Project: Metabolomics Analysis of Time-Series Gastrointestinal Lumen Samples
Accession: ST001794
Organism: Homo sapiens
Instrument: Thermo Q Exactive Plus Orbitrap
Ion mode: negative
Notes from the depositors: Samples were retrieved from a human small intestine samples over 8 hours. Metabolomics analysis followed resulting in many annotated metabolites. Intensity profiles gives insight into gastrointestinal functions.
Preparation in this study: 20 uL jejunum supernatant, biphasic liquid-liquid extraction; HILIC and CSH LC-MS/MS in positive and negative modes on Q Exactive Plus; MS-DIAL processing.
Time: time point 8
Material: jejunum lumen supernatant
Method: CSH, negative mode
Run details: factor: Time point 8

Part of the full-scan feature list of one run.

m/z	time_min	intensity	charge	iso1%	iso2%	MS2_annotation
712.550	3.66	2.6e6	1	55	13
212.017	3.66	1.5e6	1	10	-
609.391	3.67	2.0e6	1	44	31
212.129	3.71	1.4e6	-	-	-
485.259	3.76	1.4e6	-	-	-
643.568	3.77	2.1e6	1	56	-
212.130	3.77	1.7e6	-	-	-
496.345	3.77	1.5e6	1	29	-
311.294	3.77	6.0e8	1	22	2
623.596	3.77	1.4e7	1	42	11
407.282	3.77	1.4e7	1	25	59
393.297	3.77	1.4e7	1	25	3
645.578	3.77	5.3e6	1	42	8
379.281	3.77	3.6e6	1	21	-
357.300	3.77	2.4e6	1	21	-
411.272	3.78	1.5e6	1	38	-
212.019	3.78	1.4e6	-	-	-
794.507	3.82	2.1e6	1	48	16	C40H77NO12S [M-H]-
337.310	3.83	4.7e6	1	21	-
597.391	3.84	1.4e6	1	35	32
714.506	3.86	1.4e6	1	44	12
463.327	3.88	2.9e6	1	33	6
172.956	3.88	2.6e6	-	-	-
154.946	3.88	2.0e6	-	-	-
174.952	3.88	1.5e6	-	-	-
141.015	3.89	7.5e6	1	6	1
505.373	3.89	4.2e6	1	37	8
377.271	3.89	1.5e6	1	22	-
141.015	3.96	5.9e6	-	-	-
141.015	3.99	5.7e6	-	-	-
141.015	4.01	5.7e6	-	-	-
212.017	4.03	1.5e6	1	10	-
611.406	4.06	9.9e6	1	40	34
635.451	4.06	7.0e6	1	43	9
141.015	4.06	6.6e6	-	-	-
621.435	4.06	1.7e6	1	43	10
325.310	4.08	1.7e7	1	23	3
212.019	4.20	1.4e6	-	-	-
141.015	4.21	6.5e6	-	-	-
141.015	4.31	6.5e6	-	-	-
